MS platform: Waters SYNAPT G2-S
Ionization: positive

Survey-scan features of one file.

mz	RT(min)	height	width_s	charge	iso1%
1171.316	19.86	1.2e3	9	-	-
688.184	19.86	1.1e3	27	-	-
835.219	19.86	1.7e3	14	-	-
1024.283	19.86	1.2e3	12	-	-
1129.291	19.89	1.5e3	12	-	-
1131.292	19.89	1.0e3	15	-	-
346.172	19.95	1.1e3	15	-	-
801.227	19.97	1.1e3	5	-	-
448.041	19.99	1.2e3	74	-	-
501.043	20.02	1.4e3	118	-	-
761.203	20.03	2.1e3	173	1	30
613.169	20.11	2.0e3	198	-	-
687.192	20.11	1.7e3	7	-	-
1054.273	20.12	1.6e3	58	-	-
909.236	20.12	1.2e3	38	-	-
950.264	20.12	1.4e3	33	-	-
1128.282	20.12	1.1e3	6	-	-
1055.279	20.15	1.7e3	5	-	-
1023.281	20.23	2.2e3	49	-	-
950.255	20.24	9.3e2	4	1	73
1128.290	20.24	1.3e3	18	-	-
1098.302	20.24	1.2e3	6	-	-
240.264	20.29	1.1e3	94	-	-
459.465	20.29	1.2e3	31	-	-
762.201	20.29	1.0e3	13	-	-
1057.272	20.29	1.2e3	3	-	-
1096.299	20.32	1.8e3	12	1	99
1095.298	20.32	1.6e3	54	-	-
983.243	20.39	9.2e2	7	-	-
1097.303	20.41	1.2e3	7	-	-
948.265	20.47	2.8e3	220	-	-
458.463	20.47	2.5e3	4	-	-
614.168	20.47	1.1e3	5	-	-
1097.305	20.49	1.5e3	5	-	-
1098.295	20.49	1.1e3	7	-	-
800.231	20.49	1.0e3	12	-	-
149.023	20.54	1.1e3	14	-	-
982.255	20.55	2.2e3	139	-	-
981.256	20.55	2.2e3	104	-	-
1096.299	20.55	1.6e3	11	-	-
346.172	20.55	9.5e2	16	-	-
907.239	20.55	2.7e3	175	-	-
1170.314	20.55	1.4e3	2	-	-
1025.277	20.56	9.3e2	2	-	-
1129.290	20.72	1.2e3	13	-	-
908.237	20.72	2.4e3	37	-	-
486.492	20.72	1.8e3	133	1	42
1097.308	20.75	1.1e3	5	-	-
875.246	20.79	2.3e3	88	-	-
1056.272	20.79	1.8e3	25	-	-
1130.290	20.79	1.6e3	16	-	-
1024.278	20.79	1.4e3	4	-	-
538.151	20.80	1.5e3	7	-	-
799.230	20.80	1.4e3	16	-	-
1098.297	20.80	1.2e3	18	-	-
1169.318	20.80	1.0e3	11	1	100
1095.303	20.89	1.5e3	7	-	-
515.527	20.89	1.4e3	18	-	-
762.201	20.90	1.0e3	9	1	36
876.245	20.92	1.3e3	50	-	-
1131.287	20.97	9.6e2	17	-	-
486.492	21.03	1.6e3	48	-	-
1171.317	21.03	1.1e3	4	-	-
1130.298	21.04	1.1e3	5	-	-
874.248	21.06	2.9e3	70	-	-
983.254	21.07	1.5e3	9	-	-
983.258	21.26	9.6e2	14	-	-
981.259	21.27	1.8e3	1	-	-
801.229	21.27	9.6e2	7	-	-
1021.281	21.28	2.4e3	37	-	-
1024.280	21.28	1.4e3	29	-	-
501.045	21.30	1.1e3	8	-	-
160.046	21.30	1.9e3	9	-	-
982.254	21.39	1.9e3	26	-	-
1098.296	21.40	1.1e3	5	-	-
1055.262	21.40	1.0e3	2	-	-
1171.314	21.43	1.3e3	12	-	-
876.247	21.44	1.2e3	27	-	-
1096.300	21.44	1.8e3	12	-	-
1129.291	21.44	1.5e3	15	-	-
1056.279	21.45	1.5e3	4	1	44
1022.282	21.47	2.4e3	134	-	-
1095.298	21.47	2.0e3	9	-	-
1130.288	21.47	1.4e3	7	-	-
501.044	21.49	1.3e3	6	-	-
801.229	21.62	9.5e2	16	-	-
1129.300	21.62	9.2e2	3	-	-
1098.297	21.64	1.1e3	12	-	-
1055.283	21.72	1.2e3	8	-	-
1130.291	21.72	1.2e3	20	1	24
230.101	21.82	1.1e3	50	-	-
1129.291	21.82	1.6e3	16	-	-
950.263	21.90	1.7e3	53	-	-
982.255	21.90	2.0e3	25	-	-
1055.274	21.90	1.9e3	77	-	-
1128.291	21.90	1.3e3	14	-	-
762.202	21.92	1.1e3	16	-	-
1172.314	21.96	1.0e3	4	-	-
459.466	22.00	9.8e2	32	-	-
1130.290	22.08	1.3e3	23	1	29
688.180	22.08	9.6e2	5	-	-
1129.303	22.12	9.7e2	7	-	-
688.185	22.13	1.2e3	22	-	-
1131.288	22.13	1.1e3	8	-	-
501.045	22.15	9.8e2	4	-	-
875.246	22.19	2.2e3	44	-	-
1023.281	22.20	2.2e3	110	-	-
1097.298	22.20	1.8e3	64	-	-
1171.315	22.20	1.3e3	17	-	-
1130.288	22.20	1.2e3	19	-	-
908.238	22.20	2.2e3	66	-	-
983.255	22.24	1.3e3	18	-	-
1170.309	22.24	1.2e3	8	-	-
497.049	22.25	1.3e3	33	-	-
1024.288	22.33	1.1e3	2	-	-
873.247	22.33	3.3e3	184	-	-
444.047	22.33	1.4e3	13	-	-
1056.272	22.35	1.6e3	23	-	-
799.230	22.35	1.4e3	20	-	-
950.267	22.38	1.4e3	3	-	-
801.231	22.38	1.0e3	13	-	-
1170.318	22.43	1.3e3	17	-	-
761.211	22.51	1.5e3	3	-	-
1171.321	22.54	1.2e3	2	-	-
1096.288	22.54	9.8e2	2	-	-
1130.291	22.55	1.2e3	10	-	-
1023.289	22.56	1.6e3	3	-	-
982.260	22.69	1.4e3	8	-	-
876.245	22.77	1.3e3	13	-	-
1095.298	22.78	1.6e3	41	-	-
800.230	22.78	9.9e2	9	-	-
909.232	22.78	9.6e2	6	-	-
833.224	22.81	2.8e3	7	-	-
950.263	22.84	1.7e3	20	-	-
948.269	22.88	2.0e3	4	-	-
876.244	22.93	1.2e3	38	1	53
873.247	22.94	3.1e3	48	-	-
948.265	22.94	2.8e3	62	-	-
1171.312	22.94	1.2e3	27	1	53
444.047	22.94	1.2e3	63	-	-
980.256	22.95	2.5e3	82	-	-
1056.273	22.95	2.1e3	12	1	53
1098.297	22.95	1.0e3	10	-	-
1095.307	23.07	9.4e2	4	-	-
160.046	23.11	1.3e3	20	-	-
980.259	23.13	1.9e3	9	-	-
1024.281	23.16	1.4e3	23	-	-
459.465	23.16	1.1e3	4	-	-
983.254	23.16	1.3e3	51	-	-
949.263	23.20	2.7e3	196	-	-
448.041	23.20	9.5e2	13	-	-
1025.278	23.37	9.6e2	19	-	-
801.230	23.39	1.0e3	7	1	50
873.247	23.40	3.1e3	85	-	-
1169.310	23.41	1.0e3	4	-	-
497.049	23.44	1.1e3	37	-	-
1024.283	23.51	1.2e3	8	1	58
876.251	23.54	1.1e3	4	-	-
1171.314	23.57	1.1e3	8	-	-
1129.289	23.58	1.4e3	19	-	-
799.232	23.63	1.2e3	6	1	53
1130.288	23.79	1.3e3	9	-	-
1021.280	23.79	2.0e3	24	-	-
983.250	23.79	1.1e3	3	-	-
1098.295	23.80	1.1e3	13	-	-
249.071	23.84	1.3e3	50	-	-
1024.285	23.84	1.1e3	1	1	70
762.201	23.84	1.0e3	22	-	-
950.262	23.84	1.5e3	31	1	46
876.245	23.84	1.2e3	19	-	-
800.234	23.84	9.6e2	2	-	-
1024.279	23.86	1.3e3	53	-	-
538.149	23.92	1.0e3	8	-	-
910.236	24.00	1.1e3	8	-	-
688.183	24.01	1.3e3	29	-	-
1128.289	24.02	1.2e3	17	-	-
876.246	24.02	1.1e3	49	-	-
1021.281	24.03	2.1e3	24	-	-
950.268	24.04	1.3e3	2	1	59
983.255	24.07	1.5e3	4	-	-
1129.290	24.10	1.4e3	30	-	-
1171.321	24.10	9.4e2	2	-	-
980.255	24.19	2.1e3	14	-	-
1055.273	24.19	2.0e3	116	-	-
909.240	24.25	1.2e3	7	-	-
1056.272	24.27	1.8e3	53	-	-
1098.294	24.27	1.3e3	7	-	-
160.047	24.34	1.4e3	4	-	-
1169.316	24.38	9.4e2	18	-	-
983.257	24.38	1.3e3	13	-	-
1057.276	24.44	1.2e3	6	-	-
800.228	24.44	9.2e2	13	-	-
909.242	24.59	1.2e3	5	-	-
1097.296	24.59	1.8e3	7	-	-
873.247	24.60	2.9e3	34	-	-
981.256	24.60	2.2e3	97	-	-
688.190	24.60	1.0e3	3	-	-
799.230	24.61	1.3e3	24	1	64
1097.294	24.76	1.4e3	3	-	-
983.252	24.78	1.3e3	8	-	-
